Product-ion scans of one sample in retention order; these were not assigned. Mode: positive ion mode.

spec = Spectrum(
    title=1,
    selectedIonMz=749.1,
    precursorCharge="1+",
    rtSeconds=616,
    mz_values=[101.7, 104.6, 116.9, 134.8, 146.7, 146.8, 148.1, 151.3, 161.3, 163.5, 170.7, 173.5, 188.0, 203.2, 218.9, 229.4, 242.3, 261.5, 267.8, 269.6, 333.5, 344.6, 353.6, 385.4, 389.6, 390.6, 522.9, 585.5, 749.2],
    intensity_values=[59, 59, 58, 73, 68, 131, 72, 80, 74, 83, 79, 160, 82, 111, 100, 125, 92, 139, 100, 92, 104, 103, 171, 93, 999, 278, 145, 110, 116]
)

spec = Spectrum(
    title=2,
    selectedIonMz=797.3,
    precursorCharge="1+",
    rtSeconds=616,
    mz_values=[94.1, 95.6, 99.1, 104.8, 109.7, 112.6, 125.1, 131.5, 141.5, 173.5, 173.5, 173.6, 173.6, 178.0, 190.0, 201.7, 212.9, 240.5, 290.5, 308.5, 309.5, 364.6, 469.7, 494.0, 530.0, 617.1, 618.1, 766.8, 779.3, 780.3, 797.3],
    intensity_values=[32, 43, 41, 45, 53, 45, 47, 54, 60, 114, 378, 187, 76, 57, 74, 54, 65, 71, 248, 173, 183, 96, 69, 65, 67, 999, 604, 72, 664, 419, 770]
)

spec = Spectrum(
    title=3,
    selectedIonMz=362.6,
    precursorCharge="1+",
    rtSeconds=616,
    mz_values=[67.1, 71.2, 81.2, 93.2, 95.2, 97.2, 107.2, 109.2, 125.2, 155.3, 173.3, 187.3, 195.3, 203.3, 277.5, 309.5, 362.7],
    intensity_values=[231, 98, 181, 101, 194, 144, 145, 504, 206, 424, 999, 668, 155, 201, 395, 206, 157]
)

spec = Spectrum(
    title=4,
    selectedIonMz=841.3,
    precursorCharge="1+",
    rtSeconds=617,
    mz_values=[93.1, 98.9, 106.9, 109.1, 125.2, 146.8, 146.8, 146.9, 153.2, 155.3, 157.4, 163.2, 165.5, 173.5, 173.5, 173.9, 186.1, 188.3, 198.4, 208.1, 213.3, 223.4, 231.4, 241.6, 251.4, 292.1, 312.4, 325.6, 326.6, 403.6, 481.8, 482.8, 522.4, 680.1, 788.2, 804.6],
    intensity_values=[48, 62, 51, 59, 72, 103, 141, 124, 145, 178, 73, 74, 68, 105, 105, 73, 74, 72, 84, 80, 246, 109, 214, 95, 239, 90, 97, 336, 89, 187, 999, 675, 101, 320, 105, 87]
)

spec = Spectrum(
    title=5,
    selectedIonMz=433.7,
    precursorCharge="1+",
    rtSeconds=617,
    mz_values=[81.2, 109.2, 121.2, 136.2, 137.2, 173.5, 173.5, 251.4, 415.7, 433.6, 433.7, 433.7, 433.8],
    intensity_values=[43, 35, 35, 49, 999, 63, 190, 37, 65, 58, 106, 356, 231]
)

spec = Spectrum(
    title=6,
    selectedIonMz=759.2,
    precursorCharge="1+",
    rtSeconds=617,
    mz_values=[114.2, 125.2, 125.3, 146.0, 161.6, 163.8, 173.5, 173.5, 173.6, 173.6, 175.2, 186.8, 189.3, 198.2, 199.2, 203.3, 221.3, 227.4, 234.0, 259.4, 282.9, 291.2, 313.6, 314.6, 497.9, 498.9, 534.8, 539.8, 624.5, 759.2],
    intensity_values=[43, 114, 47, 54, 59, 66, 69, 528, 125, 60, 67, 62, 76, 57, 66, 101, 62, 177, 67, 634, 66, 73, 999, 178, 565, 283, 72, 77, 77, 90]
)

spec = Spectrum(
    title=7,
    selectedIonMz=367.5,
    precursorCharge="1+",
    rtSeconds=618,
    mz_values=[95.1, 153.2, 251.3, 252.3, 292.4, 367.6],
    intensity_values=[31, 34, 999, 113, 40, 285]
)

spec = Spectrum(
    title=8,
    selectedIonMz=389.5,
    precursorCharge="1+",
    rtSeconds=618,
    mz_values=[63.0, 63.2, 79.4, 88.3, 93.4, 101.0, 102.5, 117.0, 119.2, 123.2, 125.1, 131.5, 146.8, 146.9, 149.2, 160.9, 173.5, 237.3, 238.4, 246.9, 273.3, 274.3, 324.4, 341.0, 389.5, 389.6, 389.6, 389.6, 389.7],
    intensity_values=[31, 25, 29, 33, 30, 26, 26, 26, 33, 31, 27, 32, 43, 49, 69, 29, 49, 32, 31, 33, 469, 46, 30, 32, 999, 113, 173, 46, 63]
)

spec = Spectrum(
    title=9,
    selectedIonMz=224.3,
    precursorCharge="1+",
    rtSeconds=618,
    mz_values=[57.0, 58.1, 60.1, 73.0, 79.1, 91.0, 91.1, 93.2, 95.1, 114.1, 119.2, 121.2, 132.1, 142.1, 155.1, 156.1, 160.1, 165.2, 173.5, 178.1, 179.2, 183.2, 201.2, 224.4],
    intensity_values=[50, 129, 87, 77, 171, 33, 111, 620, 50, 735, 52, 265, 254, 210, 397, 64, 274, 369, 40, 28, 42, 310, 52, 999]
)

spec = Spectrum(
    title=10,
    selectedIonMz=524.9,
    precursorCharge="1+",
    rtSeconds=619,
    mz_values=[81.2, 95.2, 97.2, 217.4, 225.4, 235.4, 271.5, 272.5, 327.6, 328.6, 345.6],
    intensity_values=[34, 31, 42, 37, 38, 31, 298, 58, 999, 282, 42]
)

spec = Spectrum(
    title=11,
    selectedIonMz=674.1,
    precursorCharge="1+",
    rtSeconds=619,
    mz_values=[137.2, 137.2, 138.2, 173.5, 251.4, 387.6, 388.6, 405.7, 406.7, 674.0, 674.1],
    intensity_values=[663, 21, 32, 72, 29, 219, 55, 305, 62, 26, 999]
)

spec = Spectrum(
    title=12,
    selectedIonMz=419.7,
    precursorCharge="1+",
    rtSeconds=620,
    mz_values=[71.2, 81.2, 122.2, 123.2, 125.2, 137.2, 138.2, 149.2, 149.2, 167.3, 173.5, 173.5, 202.3, 203.3, 263.4, 402.6, 419.6, 419.7, 419.8],
    intensity_values=[69, 39, 100, 38, 47, 999, 54, 113, 35, 35, 44, 35, 43, 141, 98, 60, 69, 272, 377]
)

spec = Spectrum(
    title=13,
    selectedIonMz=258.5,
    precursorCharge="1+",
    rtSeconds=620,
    mz_values=[55.1, 69.1, 81.2, 83.2, 93.2, 95.2, 97.2, 107.2, 121.2, 163.3, 173.3, 173.5, 180.4, 181.3, 198.4, 226.4],
    intensity_values=[55, 50, 115, 109, 64, 114, 87, 117, 70, 213, 101, 144, 178, 106, 54, 999]
)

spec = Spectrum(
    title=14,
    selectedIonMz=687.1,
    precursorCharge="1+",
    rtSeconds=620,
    mz_values=[95.2, 109.2, 137.2, 173.5, 207.4, 217.4, 235.4, 327.6, 328.6],
    intensity_values=[50, 31, 73, 269, 49, 45, 76, 999, 211]
)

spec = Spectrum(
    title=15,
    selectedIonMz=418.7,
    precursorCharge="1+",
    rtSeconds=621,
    mz_values=[70.0, 71.2, 81.2, 97.2, 106.0, 111.2, 122.2, 125.2, 129.2, 136.2, 136.2, 137.2, 137.3, 138.9, 141.3, 147.2, 149.2, 183.3, 201.3, 247.8, 343.7, 401.6, 402.6, 414.4, 418.7, 418.7],
    intensity_values=[11, 45, 24, 34, 10, 38, 224, 66, 57, 23, 318, 260, 25, 11, 26, 33, 49, 30, 106, 10, 11, 75, 25, 11, 21, 999]
)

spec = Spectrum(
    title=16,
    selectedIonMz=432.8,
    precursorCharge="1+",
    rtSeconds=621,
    mz_values=[67.1, 71.2, 81.2, 107.2, 109.2, 124.2, 125.2, 127.2, 136.2, 137.2, 137.3, 141.3, 146.0, 155.2, 173.5, 173.5, 173.5, 173.5, 227.4, 415.7, 416.7],
    intensity_values=[66, 83, 102, 89, 71, 513, 68, 112, 563, 999, 330, 93, 40, 145, 72, 77, 387, 107, 121, 138, 44]
)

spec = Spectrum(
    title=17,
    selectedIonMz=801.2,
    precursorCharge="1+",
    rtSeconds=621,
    mz_values=[102.1, 103.9, 104.9, 109.2, 109.4, 109.7, 111.6, 112.1, 119.4, 146.8, 146.8, 146.9, 146.9, 163.3, 165.9, 173.5, 177.7, 198.5, 227.4, 228.4, 245.4, 273.7, 301.5, 313.6, 314.6, 472.6, 539.9, 540.9, 801.3],
    intensity_values=[59, 51, 61, 61, 59, 66, 62, 62, 100, 95, 138, 128, 87, 107, 96, 147, 84, 87, 98, 111, 295, 113, 679, 999, 200, 105, 809, 481, 172]
)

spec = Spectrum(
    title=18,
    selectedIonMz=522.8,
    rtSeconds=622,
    mz_values=[109.2, 121.2, 135.3, 139.2, 173.5, 205.4, 215.4, 233.4, 251.4, 325.6, 326.6, 343.6],
    intensity_values=[49, 55, 63, 33, 66, 166, 55, 65, 60, 999, 286, 42]
)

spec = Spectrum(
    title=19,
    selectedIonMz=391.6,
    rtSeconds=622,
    mz_values=[71.2, 125.2, 149.2, 153.2, 167.2, 173.5, 195.3, 196.3, 391.6, 391.6, 391.6],
    intensity_values=[44, 33, 407, 290, 56, 84, 999, 80, 40, 76, 85]
)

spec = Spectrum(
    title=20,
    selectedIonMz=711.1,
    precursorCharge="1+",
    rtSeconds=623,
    mz_values=[93.2, 107.2, 109.2, 121.2, 125.2, 137.2, 146.8, 146.9, 173.5, 227.4, 237.3, 245.4, 251.5, 277.5, 278.5, 325.6, 351.6, 352.6, 369.6, 370.6, 387.7, 415.2, 495.8, 496.8, 513.9, 514.9, 711.2],
    intensity_values=[68, 66, 76, 79, 76, 58, 76, 85, 100, 254, 57, 144, 94, 330, 108, 119, 999, 304, 308, 71, 55, 53, 151, 61, 267, 167, 70]
)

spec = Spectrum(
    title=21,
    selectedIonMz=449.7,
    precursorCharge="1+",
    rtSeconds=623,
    mz_values=[135.3, 153.2, 154.2, 173.5, 173.5, 279.5, 297.5, 431.7, 432.7, 449.7],
    intensity_values=[38, 999, 40, 34, 89, 170, 42, 214, 64, 233]
)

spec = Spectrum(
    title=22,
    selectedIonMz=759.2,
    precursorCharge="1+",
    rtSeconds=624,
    mz_values=[125.2, 166.3, 173.5, 173.6, 189.3, 203.3, 219.8, 227.4, 259.4, 260.4, 282.6, 299.4, 313.6, 313.6, 314.6, 399.6, 400.6, 453.6, 485.7, 497.9, 498.9, 539.8],
    intensity_values=[90, 41, 390, 54, 64, 176, 42, 73, 755, 89, 43, 45, 46, 999, 278, 108, 75, 59, 52, 564, 308, 96]
)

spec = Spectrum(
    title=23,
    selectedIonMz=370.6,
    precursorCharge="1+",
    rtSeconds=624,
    mz_values=[80.9, 81.2, 107.2, 109.2, 125.2, 129.2, 146.8, 146.8, 146.9, 167.3, 173.3, 173.5, 191.3, 195.3, 209.1, 209.4, 299.5, 314.1, 317.5, 323.3, 335.6, 347.4, 353.6, 354.6, 356.1, 370.7],
    intensity_values=[85, 268, 170, 194, 181, 194, 104, 138, 129, 199, 202, 182, 166, 242, 100, 299, 218, 94, 410, 85, 572, 90, 999, 185, 93, 122]
)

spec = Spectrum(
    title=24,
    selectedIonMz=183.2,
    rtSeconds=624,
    mz_values=[57.0, 60.0, 62.5, 72.6, 73.0, 73.0, 82.9, 95.2, 99.1, 101.1, 101.2, 112.0, 114.1, 119.1, 119.7, 127.1, 132.1, 132.5, 133.4, 142.1, 142.1, 155.1, 158.9, 160.1, 165.3, 173.5, 173.5, 183.2, 183.3, 183.4],
    intensity_values=[99, 266, 38, 41, 206, 41, 39, 52, 48, 67, 39, 37, 806, 865, 42, 41, 375, 40, 36, 72, 999, 377, 36, 90, 47, 68, 73, 99, 73, 47]
)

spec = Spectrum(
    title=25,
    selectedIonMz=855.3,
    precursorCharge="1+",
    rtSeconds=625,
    mz_values=[95.2, 109.2, 125.2, 141.2, 153.3, 173.5, 189.3, 204.1, 227.4, 228.4, 245.4, 251.4, 252.5, 269.5, 325.6, 326.6, 351.1, 379.0, 390.3, 424.4, 495.8, 496.8, 513.9, 627.0],
    intensity_values=[36, 55, 40, 122, 31, 122, 99, 33, 174, 38, 138, 238, 51, 48, 256, 79, 32, 34, 31, 31, 999, 638, 41, 41]
)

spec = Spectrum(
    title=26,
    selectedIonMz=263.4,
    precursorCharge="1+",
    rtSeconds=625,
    mz_values=[55.9, 57.0, 81.2, 88.7, 105.2, 107.2, 121.2, 137.2, 155.2, 169.2, 173.5, 173.5, 193.2, 195.3, 203.3, 207.3, 217.3, 219.1, 233.9, 263.4, 263.4, 263.5, 263.5],
    intensity_values=[43, 40, 65, 53, 51, 57, 103, 89, 52, 69, 83, 97, 184, 44, 46, 52, 60, 45, 43, 999, 49, 96, 551]
)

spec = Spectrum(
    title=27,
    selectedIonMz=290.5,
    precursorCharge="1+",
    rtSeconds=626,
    mz_values=[67.1, 109.2, 111.2, 111.2, 115.2, 121.2, 135.3, 145.2, 153.3, 163.3, 173.3, 181.3, 191.3, 209.3, 227.4, 241.4, 290.5],
    intensity_values=[40, 66, 247, 52, 36, 40, 74, 57, 174, 253, 61, 393, 437, 194, 999, 508, 104]
)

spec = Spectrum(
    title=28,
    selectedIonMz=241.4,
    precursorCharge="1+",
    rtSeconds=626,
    mz_values=[55.1, 67.1, 83.1, 93.2, 109.2, 111.2, 111.2, 115.2, 116.1, 121.2, 132.1, 135.3, 145.2, 146.8, 153.3, 160.1, 163.3, 173.3, 177.1, 178.2, 181.3, 191.3, 209.3, 219.2, 227.4],
    intensity_values=[162, 288, 423, 245, 181, 985, 358, 108, 64, 194, 96, 384, 194, 41, 692, 178, 687, 165, 32, 36, 999, 674, 386, 30, 441]
)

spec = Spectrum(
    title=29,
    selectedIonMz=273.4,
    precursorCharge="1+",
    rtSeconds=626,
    mz_values=[67.1, 83.1, 109.2, 111.2, 111.2, 115.2, 119.2, 135.3, 145.2, 153.3, 163.3, 173.3, 181.3, 191.3, 209.3, 227.4, 273.5],
    intensity_values=[146, 162, 143, 657, 174, 78, 226, 188, 191, 444, 546, 130, 784, 860, 288, 999, 218]
)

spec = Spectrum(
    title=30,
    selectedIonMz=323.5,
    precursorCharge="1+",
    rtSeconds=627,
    mz_values=[81.2, 105.2, 119.2, 133.2, 161.3, 173.3, 219.4, 245.4, 255.4, 263.5, 273.5, 274.5, 291.5, 305.5, 323.5, 323.6],
    intensity_values=[59, 56, 195, 101, 126, 51, 64, 129, 67, 75, 999, 107, 227, 86, 61, 51]
)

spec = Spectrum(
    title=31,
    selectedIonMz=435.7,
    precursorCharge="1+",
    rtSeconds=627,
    mz_values=[109.2, 125.2, 153.2, 173.5, 195.3, 251.5, 403.6, 435.7, 435.7, 435.8],
    intensity_values=[31, 66, 999, 171, 41, 124, 146, 49, 286, 32]
)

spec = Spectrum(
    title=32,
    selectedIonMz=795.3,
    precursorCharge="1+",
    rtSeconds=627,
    mz_values=[173.5, 173.5, 251.5, 290.5, 291.5, 308.5, 364.6, 382.6, 633.1, 633.1, 634.1, 795.3],
    intensity_values=[70, 145, 38, 280, 43, 76, 36, 70, 979, 38, 518, 999]
)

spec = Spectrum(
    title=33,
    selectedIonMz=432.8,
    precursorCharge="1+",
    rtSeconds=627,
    mz_values=[67.1, 81.2, 83.2, 95.2, 109.2, 127.2, 133.2, 136.2, 136.2, 137.2, 137.2, 137.3, 146.8, 146.9, 146.9, 150.2, 150.3, 164.3, 173.5, 202.9, 262.4, 432.7, 432.7, 432.8],
    intensity_values=[26, 16, 16, 24, 47, 27, 17, 152, 418, 340, 15, 28, 20, 25, 16, 61, 17, 29, 26, 15, 16, 16, 79, 999]
)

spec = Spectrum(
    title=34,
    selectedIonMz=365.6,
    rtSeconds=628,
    mz_values=[63.0, 69.9, 81.4, 99.9, 107.2, 109.2, 121.2, 123.2, 123.2, 124.1, 125.2, 173.5, 176.7, 207.3, 225.2, 225.5, 236.3, 251.3, 251.4, 318.3, 365.6, 365.6, 365.7],
    intensity_values=[35, 26, 31, 29, 28, 34, 45, 33, 33, 30, 33, 130, 28, 33, 31, 84, 31, 55, 121, 28, 116, 999, 168]
)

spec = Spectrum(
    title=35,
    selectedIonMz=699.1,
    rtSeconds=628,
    mz_values=[81.4, 84.4, 93.2, 98.7, 125.5, 134.9, 149.0, 151.7, 173.5, 173.5, 181.6, 270.0, 428.4, 428.6, 511.8, 574.5, 699.1, 699.3],
    intensity_values=[36, 37, 44, 35, 45, 38, 44, 36, 199, 97, 42, 39, 48, 72, 197, 42, 999, 48]
)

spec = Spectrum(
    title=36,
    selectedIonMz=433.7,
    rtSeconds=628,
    mz_values=[69.1, 70.9, 83.2, 95.2, 107.2, 109.2, 136.2, 136.2, 137.2, 137.2, 137.3, 173.5, 173.5, 173.6, 195.3, 267.0, 311.5, 313.0, 393.6, 399.6, 415.7, 416.7, 433.6, 433.7, 433.7, 433.7, 433.7, 433.8],
    intensity_values=[36, 33, 63, 103, 67, 81, 236, 357, 999, 85, 114, 314, 68, 41, 49, 35, 46, 33, 65, 92, 165, 56, 63, 190, 222, 166, 125, 680]
)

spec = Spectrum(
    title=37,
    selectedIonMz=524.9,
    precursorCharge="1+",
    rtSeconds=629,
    mz_values=[121.2, 173.5, 217.4, 271.5, 272.5, 327.6, 328.6, 345.6],
    intensity_values=[31, 43, 38, 218, 47, 999, 261, 38]
)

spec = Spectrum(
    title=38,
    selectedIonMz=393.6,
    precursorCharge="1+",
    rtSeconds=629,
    mz_values=[79.1, 81.2, 83.9, 85.1, 86.1, 106.9, 107.2, 109.2, 125.2, 127.2, 135.3, 145.2, 152.0, 155.3, 173.5, 173.5, 179.3, 181.8, 195.3, 197.3, 267.3, 292.9, 314.3, 341.5, 393.6, 393.6, 393.7, 393.7, 393.7],
    intensity_values=[48, 76, 47, 49, 52, 51, 85, 280, 85, 218, 81, 78, 52, 87, 91, 208, 461, 50, 136, 181, 58, 59, 55, 128, 999, 303, 98, 157, 112]
)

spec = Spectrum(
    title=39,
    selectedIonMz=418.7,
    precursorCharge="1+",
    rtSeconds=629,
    mz_values=[71.2, 85.2, 101.2, 108.2, 109.2, 111.2, 113.2, 129.2, 136.2, 137.2, 149.2, 173.5, 183.3, 199.0, 201.3, 211.3, 229.3, 229.4, 234.8, 383.6, 401.6, 402.6, 418.7, 418.7, 418.8],
    intensity_values=[40, 66, 49, 92, 49, 92, 47, 80, 451, 25, 66, 128, 60, 15, 169, 15, 16, 59, 19, 69, 95, 63, 111, 999, 22]
)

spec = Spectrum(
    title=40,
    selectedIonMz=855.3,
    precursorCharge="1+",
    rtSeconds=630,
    mz_values=[97.2, 125.2, 141.3, 155.3, 173.5, 189.3, 223.4, 227.4, 228.4, 245.4, 246.4, 251.4, 252.5, 269.5, 325.6, 326.6, 495.8, 496.8, 513.9, 514.9],
    intensity_values=[32, 76, 43, 183, 41, 99, 75, 266, 43, 222, 59, 147, 39, 48, 248, 80, 999, 678, 39, 61]
)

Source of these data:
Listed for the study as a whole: Synechococcus, environmental samples
Acquired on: Orbitrap ID-X
Sample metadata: extract: PPL solid-phase extraction; method: Orbitrap ID-X, positive mode, MS2; material: algal extract
Study: DOM Interlab-LCMS 2021 - lab13
